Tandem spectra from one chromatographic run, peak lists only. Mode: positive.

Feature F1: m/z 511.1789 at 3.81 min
peak_mz            RelativeIntensity
-------------------------------------
303.0520           17
347.0928           9
371.1196           5
511.1780           100

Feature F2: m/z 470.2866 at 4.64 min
peak_mz            RelativeIntensity
-------------------------------------
95.0874            8
112.0734           6
137.0715           23
154.0963           9
172.1090           7
189.1628           6
201.1643           13
203.1782           6
274.1343           6
316.1520           27
332.1477           15
334.1605           100
335.1672           19
470.2866           25

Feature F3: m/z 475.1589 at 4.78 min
peak_mz            RelativeIntensity
-------------------------------------
112.0763           13
133.0994           5
145.0497           5
151.0780           4
151.1121           6
177.1608           4
194.0788           6
292.2281           7
311.0714           13
315.1568           4
472.1941           10
473.2081           7
473.2583           12
475.1590           100

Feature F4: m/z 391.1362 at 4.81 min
peak_mz            RelativeIntensity
-------------------------------------
131.0849           6
137.0525           5
175.1090           5
350.1013           6
389.1889           11
389.2466           11
391.1357           100

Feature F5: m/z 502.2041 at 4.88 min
peak_mz            RelativeIntensity
-------------------------------------
139.1144           11
191.1448           6
193.1202           5
194.0778           13
201.1601           6
338.1217           15
499.2749           7
502.2050           100

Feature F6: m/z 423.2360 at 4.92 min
peak_mz            RelativeIntensity
-------------------------------------
137.1287           4
203.0531           12
245.0609           5
287.0348           14
289.0515           31
421.2173           9
423.2356           100

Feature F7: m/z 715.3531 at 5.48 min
peak_mz            RelativeIntensity
-------------------------------------
313.1817           3
381.1315           3
403.2832           3
553.2943           6
713.3298           7
713.3923           4
715.3537           100

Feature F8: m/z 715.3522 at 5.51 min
peak_mz            RelativeIntensity
-------------------------------------
367.0802           13
368.0824           10
369.0894           3
369.2977           11
371.1812           3
373.1975           2
553.2999           5
554.3041           2
712.3953           2
713.3398           5
713.3954           3
715.3522           100

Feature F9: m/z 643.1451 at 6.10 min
peak_mz            RelativeIntensity
-------------------------------------
163.0399           11
301.0726           6
316.0504           3
329.0659           100
330.0698           33
331.0812           65
332.0836           12
333.2040           8
456.1599           4
463.1018           7
481.1152           16
482.1161           5
641.3683           5
643.1459           48

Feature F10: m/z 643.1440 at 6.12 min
peak_mz            RelativeIntensity
-------------------------------------
163.0375           9
329.0658           100
330.0704           36
331.0345           4
331.0808           45
331.1816           6
332.0822           11
333.2032           66
334.2087           15
335.2147           8
463.1063           7
481.1151           14
641.3685           9
643.1459           37

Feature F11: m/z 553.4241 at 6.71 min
peak_mz            RelativeIntensity
-------------------------------------
95.0856            8
131.0859           9
145.1019           9
149.1303           8
157.1030           7
159.1196           9
173.1339           9
185.1330           8
187.1472           8
199.1472           9
341.2461           9
517.4061           8
535.4142           11
553.4254           100

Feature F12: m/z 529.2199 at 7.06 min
peak_mz            RelativeIntensity
-------------------------------------
171.0435           2
186.0656           100
187.0674           11
202.0599           2
204.0728           3
365.1366           3
527.3358           11
529.2220           8

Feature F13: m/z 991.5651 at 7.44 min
peak_mz            RelativeIntensity
-------------------------------------
313.2808           3
335.2572           6
336.2639           3
509.1980           3
515.3762           2
609.4491           3
610.4492           4
611.4615           3
697.3416           3
989.4586           3
989.5543           10
991.5580           100

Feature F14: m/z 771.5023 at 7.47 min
peak_mz            RelativeIntensity
-------------------------------------
147.1199           7
163.1099           4
184.0718           5
201.1611           5
317.1711           4
393.3148           5
517.3976           13
591.4384           7
607.4328           7
609.4539           100
610.4571           31
611.4528           6
769.4785           7
771.4987           18

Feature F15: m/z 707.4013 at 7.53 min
peak_mz            RelativeIntensity
-------------------------------------
186.0627           5
313.2763           6
348.1336           7
429.1769           13
519.2922           9
705.2643           13
705.4035           42
705.5085           8
707.3953           100

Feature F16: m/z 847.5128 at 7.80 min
peak_mz            RelativeIntensity
-------------------------------------
184.0734           5
239.2389           4
275.2014           16
313.2752           24
335.2581           7
349.2379           10
351.2205           4
367.2470           7
587.4675           5
589.4842           5
605.4736           4
844.4932           4
845.5005           23
847.5172           100

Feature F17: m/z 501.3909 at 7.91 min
peak_mz            RelativeIntensity
-------------------------------------
498.3627           7
499.3447           7
499.3772           17
501.3919           100

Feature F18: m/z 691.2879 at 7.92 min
peak_mz            RelativeIntensity
-------------------------------------
185.0564           4
186.0656           18
317.1178           9
331.1324           9
348.1338           56
349.1389           18
365.1390           4
413.1803           4
437.1476           4
519.2870           4
591.4379           6
689.2695           7
689.4397           4
691.2874           100

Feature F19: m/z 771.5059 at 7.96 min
peak_mz            RelativeIntensity
-------------------------------------
131.0862           3
149.1337           4
157.1007           3
306.2804           16
307.2834           4
333.2397           4
501.3562           4
517.4061           6
518.4083           3
591.4384           5
609.4521           100
610.4534           46
611.4610           10
771.5082           32

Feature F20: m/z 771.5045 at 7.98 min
peak_mz            RelativeIntensity
-------------------------------------
93.0717            3
119.0846           3
159.1174           3
173.1304           3
306.2768           7
391.2976           4
517.4074           5
535.4186           5
539.3716           4
591.4415           5
609.4518           100
610.4539           44
611.4632           7
771.5020           25

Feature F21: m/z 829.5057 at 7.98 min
peak_mz            RelativeIntensity
-------------------------------------
184.0728           4
313.2720           5
336.2606           2
425.2028           2
535.2900           11
569.4579           2
609.4562           2
827.4843           6
829.5111           100

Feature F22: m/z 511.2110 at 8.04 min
peak_mz            RelativeIntensity
-------------------------------------
145.1015           3
275.1023           4
348.1363           3
496.1783           3
509.3372           5
511.2090           100

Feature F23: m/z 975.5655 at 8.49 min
peak_mz            RelativeIntensity
-------------------------------------
259.2061           1
260.2047           1
333.2405           1
335.2558           2
336.2635           1
611.4632           1
612.4788           2
613.4662           2
681.3481           3
697.3419           2
972.5817           1
973.5403           1
973.6072           1
975.5660           100

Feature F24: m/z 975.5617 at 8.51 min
peak_mz            RelativeIntensity
-------------------------------------
259.2067           1
260.2104           2
273.1855           2
333.2420           3
335.2585           1
337.2636           1
612.4682           3
681.3394           3
697.3434           3
698.3446           2
975.5643           100

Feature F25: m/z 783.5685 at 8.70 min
peak_mz            RelativeIntensity
-------------------------------------
184.0721           26
403.2120           3
403.2825           100
404.2851           26
405.2901           8
529.4031           3
780.5389           3
781.4960           3

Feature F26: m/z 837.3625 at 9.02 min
peak_mz            RelativeIntensity
-------------------------------------
185.0570           73
186.0651           61
317.1155           9
347.1256           9
348.1334           100
349.1407           79
350.1454           22
511.2100           31
512.2151           9
575.5065           9
613.4805           8
614.4926           6
655.5628           6
837.3588           59

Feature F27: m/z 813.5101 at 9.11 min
peak_mz            RelativeIntensity
-------------------------------------
109.1016           2
184.0739           7
317.2108           2
335.2519           3
519.2944           9
520.2931           2
535.2918           6
536.2845           3
629.5505           8
630.5543           3
631.5600           2
633.5825           2
686.6158           2
813.5115           100

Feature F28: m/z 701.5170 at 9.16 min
peak_mz            RelativeIntensity
-------------------------------------
109.1024           9
123.1167           8
183.0413           24
239.2355           8
261.2253           7
313.2735           6
337.2642           6
573.4869           58
574.4940           20
575.5009           100
576.5092           36
577.5195           32
578.5216           14
699.4465           6

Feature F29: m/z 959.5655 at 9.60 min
peak_mz            RelativeIntensity
-------------------------------------
335.2548           2
336.2667           2
681.3470           5
959.5688           100

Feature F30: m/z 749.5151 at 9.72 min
peak_mz            RelativeIntensity
-------------------------------------
148.9972           100
577.5267           15
601.5017           13
603.5308           22
604.5424           13
605.5316           9
621.4880           22
623.5043           25
624.5009           11
625.5112           12
626.5172           8
746.4835           15
747.4927           31
749.5079           56

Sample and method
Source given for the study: food metagenome
Mass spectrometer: maXis
This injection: material: food; extract: ethanol-water; method: C18 reverse phase, positive ESI, maXis Impact HD
Data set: GFOP - Food - Plate1-26;28
